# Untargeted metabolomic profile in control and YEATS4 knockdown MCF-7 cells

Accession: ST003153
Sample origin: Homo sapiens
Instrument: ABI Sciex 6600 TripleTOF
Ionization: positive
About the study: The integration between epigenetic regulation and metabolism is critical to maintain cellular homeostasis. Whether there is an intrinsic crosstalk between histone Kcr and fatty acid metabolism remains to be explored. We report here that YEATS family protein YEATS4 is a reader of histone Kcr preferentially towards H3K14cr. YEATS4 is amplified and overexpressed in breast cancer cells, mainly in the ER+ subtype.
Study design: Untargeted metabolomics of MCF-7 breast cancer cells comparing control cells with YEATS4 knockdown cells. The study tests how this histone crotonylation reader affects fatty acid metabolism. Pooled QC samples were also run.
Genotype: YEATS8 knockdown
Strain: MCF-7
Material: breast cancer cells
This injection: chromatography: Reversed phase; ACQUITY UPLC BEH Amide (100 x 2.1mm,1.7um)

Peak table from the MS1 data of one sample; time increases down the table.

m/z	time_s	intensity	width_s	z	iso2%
668.101	20	6.6e3	2	1	14
666.086	20	1.7e3	2	-	-
272.979	21	4.7e3	3	-	-
473.976	22	1.3e4	3	-	-
491.311	22	5.5e3	2	-	-
696.956	22	3.8e3	3	-	-
504.393	25	1.2e4	3	-	-
432.157	25	8.6e3	2	-	-
487.363	25	7.3e3	2	-	-
408.423	25	5.0e3	2	-	-
611.268	25	2.5e3	5	-	-
320.329	25	1.9e3	3	-	-
612.265	25	1.9e3	5	1	-
206.116	25	1.6e3	5	-	-
251.020	26	1.4e4	5	-	-
380.387	26	1.2e4	3	-	-
265.037	26	1.1e4	5	-	-
363.358	26	8.0e3	2	-	-
224.005	26	3.2e3	5	-	-
537.239	26	3.1e3	5	-	-
317.193	26	2.0e3	2	-	-
394.405	26	2.0e3	3	-	-
367.385	26	1.2e4	3	1	-
424.420	26	1.1e4	2	1	-
335.233	26	5.9e3	3	1	-
384.149	26	4.9e3	3	-	-
452.455	26	4.7e3	3	-	-
310.242	26	2.9e3	5	-	-
474.019	26	2.7e3	5	-	-
84.054	26	2.3e3	5	-	-
88.086	26	2.0e3	5	-	-
119.049	26	1.6e3	5	-	-
205.112	27	1.3e4	5	-	-
123.070	27	1.2e4	5	-	-
369.128	27	1.2e4	2	-	-
496.488	27	4.8e3	2	-	-
100.087	27	3.6e3	5	-	-
130.081	27	3.2e3	5	-	-
217.135	27	2.8e3	5	1	-
371.365	27	2.2e3	5	1	-
327.051	27	1.9e3	5	1	-
247.125	27	1.6e3	5	1	-
419.371	27	1.5e3	4	-	-
468.453	28	1.0e4	4	-	-
536.238	28	6.8e3	5	-	-
610.267	28	4.1e3	5	-	-
538.237	28	2.3e3	5	1	-
684.297	28	1.9e3	5	-	-
124.102	28	1.8e3	5	-	-
353.983	28	1.5e3	4	-	-
482.468	28	1.5e3	4	-	-
249.012	29	6.1e3	3	-	-
805.659	29	1.7e3	2	-	-
448.410	30	4.8e3	2	-	-
427.265	31	5.7e3	2	-	-
329.017	31	3.5e3	3	-	-
327.021	31	3.2e3	16	-	-
445.385	31	2.8e3	5	-	-
353.950	31	1.8e3	5	-	-
426.400	31	1.6e3	5	-	-
244.199	32	1.5e4	3	-	-
447.277	32	1.2e4	3	-	-
465.324	32	1.2e4	3	-	-
661.555	32	1.1e4	2	-	-
358.264	32	9.6e3	3	-	-
292.211	32	9.2e3	2	-	-
208.177	32	7.2e3	4	-	-
512.335	32	5.5e3	2	-	-
321.326	32	3.8e3	3	-	-
149.137	32	3.7e3	4	-	-
368.333	32	3.4e3	6	-	-
476.343	32	2.5e3	4	-	-
384.346	32	2.0e3	5	-	-
495.333	32	1.6e3	4	-	-
263.246	33	1.5e4	3	-	-
354.351	33	8.7e3	3	1	-
417.352	33	8.6e3	3	1	-
209.161	33	7.6e3	3	-	-
599.416	33	4.7e3	2	-	-
198.191	33	2.5e3	3	-	-
272.980	33	2.0e3	5	-	-
352.334	34	1.5e4	3	-	-
463.346	34	1.2e4	4	1	-
602.204	34	1.2e4	3	-	-
452.411	34	1.2e4	3	-	-
438.395	34	1.1e4	2	-	-
109.104	34	7.0e3	4	-	-
217.114	34	6.6e3	3	-	-
155.111	34	4.9e3	4	-	-
383.344	34	4.3e3	5	-	-
142.126	34	3.6e3	3	-	-
245.234	34	3.6e3	3	-	-
125.101	34	2.0e3	5	-	-
413.319	34	1.9e3	6	-	-
163.153	34	1.6e3	6	-	-
237.204	34	1.6e3	6	-	-
294.253	34	7.4e3	3	-	-
324.303	34	6.9e3	3	-	-
314.316	34	6.2e3	3	-	-
425.392	34	6.0e3	5	-	-
334.323	34	4.4e3	3	-	-
612.205	34	3.0e3	14	1	-
403.373	34	2.1e3	7	-	-
158.158	34	1.5e3	9	-	-
243.219	34	1.5e3	4	-	-
295.128	35	1.3e4	2	-	-
135.084	35	1.2e4	3	-	-
268.273	35	6.0e3	4	-	-
647.532	35	4.1e3	4	-	-
270.252	35	3.8e3	3	-	-
409.178	36	1.1e4	3	-	-
263.101	36	4.4e3	3	-	-
610.207	36	4.3e3	8	-	-
103.057	36	3.9e3	2	-	-
133.104	36	3.0e3	5	-	-
127.043	36	2.9e3	3	-	-
538.186	36	2.6e3	14	-	-
129.058	36	2.4e3	3	-	-
95.087	36	1.6e3	6	-	-
111.094	36	1.5e4	2	-	-
522.255	36	9.9e3	3	-	-
924.577	36	9.1e3	5	1	-
905.513	36	7.1e3	3	1	30
922.563	36	4.6e3	3	1	-
695.532	36	4.5e3	4	1	-
214.187	36	4.5e3	3	-	-
940.572	36	4.5e3	3	1	-
281.278	36	4.4e3	5	-	-
939.564	36	1.9e3	3	-	-
197.161	36	1.9e3	4	-	-
929.481	36	1.7e3	5	1	-
540.469	37	8.8e3	3	-	-
500.400	37	7.5e3	2	-	-
200.170	37	6.0e3	3	-	-
862.595	37	6.0e3	3	1	-
865.537	37	5.2e3	5	1	-
183.144	37	3.5e3	3	-	-
861.580	37	2.9e3	3	-	-
384.110	37	2.5e3	3	-	-
697.545	37	2.4e3	3	-	-
858.565	37	2.3e3	3	-	-
1002.611	37	2.1e3	3	-	-
302.280	37	1.9e3	5	-	-
928.604	37	1.9e3	3	-	-
900.573	37	1.6e3	3	-	-
415.337	38	1.2e4	5	-	-
122.100	38	1.2e4	3	-	-
442.353	38	8.2e3	3	-	-
238.188	38	7.4e3	2	-	-
353.318	38	6.4e3	3	-	-
841.535	38	5.9e3	3	1	-
847.580	38	4.6e3	3	-	-
827.559	38	2.8e3	4	1	-
72.082	38	2.8e3	3	-	-
373.287	38	1.8e3	4	-	-
359.272	38	1.5e4	3	-	-
819.549	38	1.2e4	3	1	-
831.532	38	1.0e4	3	1	30
815.516	38	8.6e3	3	1	-
836.579	38	7.7e3	3	1	-
878.589	38	7.4e3	3	1	30
649.543	38	6.8e3	5	1	-
366.319	38	3.6e3	7	-	-
327.301	38	3.6e3	3	-	-
825.539	38	3.5e3	5	-	-
350.318	38	3.0e3	6	-	-
956.627	38	3.0e3	3	-	-
895.588	38	2.6e3	3	-	-
877.579	38	2.6e3	3	-	-
351.302	38	2.5e3	3	-	-
349.287	38	1.8e3	3	-	-
854.581	38	1.5e3	3	-	-
335.271	39	1.5e4	3	-	-
810.562	39	1.5e4	3	1	-
795.550	39	1.1e4	3	-	-
775.521	39	1.0e4	3	1	-
785.545	39	9.0e3	4	1	-
251.194	39	6.6e3	4	-	-
812.576	39	6.5e3	3	1	-
797.563	39	5.1e3	3	1	-
817.533	39	5.1e3	3	1	-
777.532	39	4.9e3	4	-	-
227.183	39	3.8e3	3	-	-
299.269	39	2.8e3	3	-	-
802.544	39	2.8e3	4	-	-
779.554	39	1.8e3	3	-	-
342.316	39	1.8e3	5	-	-
783.530	39	1.8e3	3	-	-
764.577	40	1.0e4	3	-	-
160.081	40	7.6e3	2	-	-
414.317	40	7.0e3	4	-	-
628.526	40	6.1e3	3	-	-
792.609	40	5.7e3	3	-	-
342.311	40	5.2e3	3	-	-
773.566	40	3.4e3	3	-	-
788.574	40	2.3e3	2	-	-
448.317	40	1.7e3	6	-	-
758.518	40	1.7e3	3	-	-
748.573	40	1.5e4	3	1	-
485.377	40	1.5e4	3	-	-
600.492	40	1.4e4	3	-	-
413.336	40	7.7e3	2	-	-
283.238	40	5.7e3	3	-	-
737.545	40	2.6e3	3	-	-
729.534	40	2.6e3	4	-	-
711.529	40	2.5e3	3	-	-
399.264	40	1.5e3	5	-	-
658.534	41	1.5e4	2	-	-
243.192	41	1.4e4	3	-	-
378.279	41	1.3e4	4	-	-
300.301	41	1.0e4	3	-	-
107.052	41	8.5e3	3	-	-
746.550	41	2.9e3	3	-	-
423.374	41	1.8e3	3	-	-
292.238	41	1.6e3	5	-	-
734.562	41	1.5e3	3	-	-
235.189	42	1.5e4	2	-	-
175.092	42	1.2e4	4	-	-
374.248	42	8.9e3	3	-	-
677.574	42	8.2e3	2	-	-
643.433	42	6.8e3	3	-	-
296.270	42	6.5e3	5	-	-
675.558	42	6.3e3	2	-	-
358.252	42	6.0e3	2	-	-
697.543	42	4.8e3	3	1	-
287.423	42	4.0e3	3	-	-
663.482	42	3.6e3	11	-	-
790.567	42	3.5e3	3	-	-
642.537	42	2.5e3	3	-	-
531.429	42	2.1e3	5	-	-
686.230	42	1.9e3	6	-	-
256.235	42	1.5e3	6	-	-
436.299	42	1.2e4	3	-	-
298.285	42	9.3e3	3	-	-
428.330	42	8.9e3	3	-	-
167.039	42	7.6e3	3	-	-
336.265	42	7.6e3	2	-	-
265.013	42	7.1e3	6	-	-
183.096	42	6.3e3	2	-	-
132.048	42	6.2e3	4	-	-
499.372	42	5.0e3	3	1	-
557.410	42	4.7e3	3	-	-
664.484	42	4.7e3	3	-	-
250.996	42	4.6e3	3	-	-
309.253	42	4.6e3	7	-	-
334.247	42	3.9e3	2	-	-
156.144	42	3.8e3	3	-	-
247.104	42	2.8e3	4	-	-
263.249	42	2.6e3	3	-	-
223.985	42	2.3e3	5	-	-
188.077	42	1.8e3	7	-	-
241.012	42	1.6e3	4	-	-
301.226	42	1.5e3	4	-	-
695.531	43	9.1e3	3	1	-
203.146	43	7.6e3	2	-	-
283.129	43	5.9e3	3	-	-
615.404	43	5.2e3	3	-	-
410.284	43	4.9e3	4	-	-
86.099	43	3.7e3	3	-	-
391.298	43	3.6e3	8	-	-
157.081	43	3.5e3	7	-	-
83.012	43	2.9e3	14	-	-
521.349	43	2.7e3	2	-	-
371.329	43	2.7e3	39	-	-
268.237	43	2.4e3	5	-	-
268.113	43	2.2e3	6	-	-
180.107	44	1.3e4	4	-	-
621.509	44	1.2e4	2	-	-
441.323	44	1.2e4	4	1	-
651.559	44	1.1e4	3	1	-
191.088	44	9.2e3	3	-	-
174.084	44	6.7e3	3	-	-
627.559	44	6.6e3	3	1	-
417.352	44	4.7e3	3	-	-
88.078	44	4.0e3	4	-	-
91.057	44	3.0e3	4	-	-
708.517	44	2.9e3	2	-	-
391.302	44	2.7e3	11	-	-
329.261	44	2.5e3	6	-	-
463.304	44	1.8e3	3	-	-
383.279	44	1.4e4	3	-	-
597.511	44	1.2e4	3	1	-
458.352	44	1.2e4	3	1	-
764.577	44	8.9e3	4	-	-
771.546	44	8.3e3	4	1	-
589.541	44	7.3e3	3	-	-
100.078	44	4.8e3	6	-	-
797.566	44	4.6e3	3	-	-
561.509	44	4.2e3	3	-	-
736.542	44	3.1e3	4	-	-
281.257	44	2.5e3	6	-	-
166.091	44	2.1e3	3	-	-
146.065	45	7.9e3	5	-	-
208.176	46	1.4e4	3	-	-
81.046	46	5.2e3	3	-	-
237.205	46	3.9e3	5	-	-
84.046	46	3.5e3	9	-	-
419.332	46	1.7e3	5	-	-
134.084	47	7.1e3	2	-	-
116.073	47	6.4e3	4	-	-
158.065	47	4.3e3	4	-	-
124.090	47	3.7e3	14	-	-
142.127	47	3.7e3	3	-	-
820.618	47	1.2e4	3	1	-
822.633	47	1.1e4	3	1	21
828.585	47	9.4e3	3	1	-
802.568	47	8.8e3	3	1	-
798.628	47	7.6e3	3	-	-
848.652	47	6.4e3	6	-	-
272.267	47	6.4e3	5	-	-
865.685	47	4.6e3	4	-	-
712.521	47	4.1e3	5	1	-
850.663	47	3.1e3	4	-	-
847.638	47	2.6e3	3	-	-
742.569	48	1.3e4	3	1	-
260.267	48	1.0e4	2	-	-
737.520	48	6.1e3	3	-	-
776.551	48	5.9e3	3	1	-
649.547	48	4.8e3	3	-	-
1005.868	48	4.6e3	2	-	-
881.626	48	3.9e3	3	-	-
815.671	48	3.4e3	2	-	-
363.343	48	3.0e3	2	-	-
710.501	48	2.8e3	2	-	-
826.572	48	2.6e3	5	-	-
817.626	48	2.3e3	3	-	-
840.600	48	2.0e3	6	-	-
751.538	48	2.0e3	3	-	-
714.532	49	6.7e3	3	-	-
728.325	49	5.0e3	4	1	-
265.124	49	3.3e3	6	-	-
549.506	49	1.6e3	3	-	-
742.299	49	1.6e3	2	-	-
688.516	49	1.2e4	5	1	-
538.179	49	2.5e3	4	-	-
470.401	49	2.3e3	6	-	-
724.521	49	2.0e3	5	-	-
96.046	51	9.8e3	5	-	-
105.048	51	9.4e3	4	-	-
122.689	51	8.4e3	4	1	-
169.138	51	3.9e3	10	-	-
498.324	51	3.3e3	4	-	-
889.693	51	2.3e3	4	-	-
891.700	51	1.8e3	4	1	-
106.031	52	6.1e3	5	-	-
377.276	52	4.9e3	13	1	-
694.554	52	4.0e3	8	-	-
95.063	52	1.7e3	4	-	-
268.273	52	1.7e3	9	-	-
880.631	52	1.5e3	4	-	-
230.098	52	3.2e3	2	-	-
100.938	52	2.5e3	6	-	-
338.354	52	2.2e3	2	-	-
685.231	53	1.7e3	64	-	-
286.320	54	5.0e3	3	-	-
195.129	54	4.5e3	15	-	-
536.186	54	7.8e3	97	-	-
298.285	54	5.8e3	11	1	-
610.208	54	5.4e3	86	1	43
537.188	54	4.7e3	13	-	-
538.187	54	3.0e3	4	-	-
218.218	55	9.5e3	6	1	-
280.273	55	5.1e3	11	1	-
419.328	55	2.0e3	6	-	-
279.168	56	8.5e3	8	-	-
298.282	56	5.1e3	9	-	-
100.078	56	3.7e3	42	-	-
684.230	56	2.5e3	26	-	-
144.084	56	2.0e3	41	-	-
147.085	56	1.8e3	16	-	-
265.012	56	1.7e3	30	-	-
130.068	56	9.7e3	11	-	-
262.246	56	3.8e3	5	1	-
164.098	56	1.6e3	7	-	-
327.018	56	1.5e3	9	-	-
108.058	57	9.5e3	15	-	-
306.274	57	2.1e3	8	-	-
206.096	57	1.9e3	6	-	-
612.211	57	1.7e3	7	-	-
239.157	58	8.0e3	8	-	-
79.023	58	2.1e3	8	-	-
208.176	59	5.1e3	10	1	-
221.099	59	1.8e3	6	-	-
217.113	60	4.4e3	28	-	-
272.268	60	2.2e3	17	-	-
158.064	60	1.9e3	8	-	-
254.256	61	2.8e3	9	1	-
258.230	61	9.4e3	5	1	-
276.242	61	5.4e3	4	1	-
246.159	61	2.7e3	4	-	-
279.104	62	6.7e3	6	-	-
283.185	62	6.8e3	21	1	-
737.523	62	1.9e3	6	-	-
391.299	63	2.3e3	42	-	-
151.101	63	1.5e3	12	-	-
102.058	64	1.5e3	12	-	-
304.297	64	3.2e3	9	1	-
211.105	64	2.5e3	12	-	-
539.184	64	1.6e3	8	1	-
206.146	65	3.4e3	4	1	-
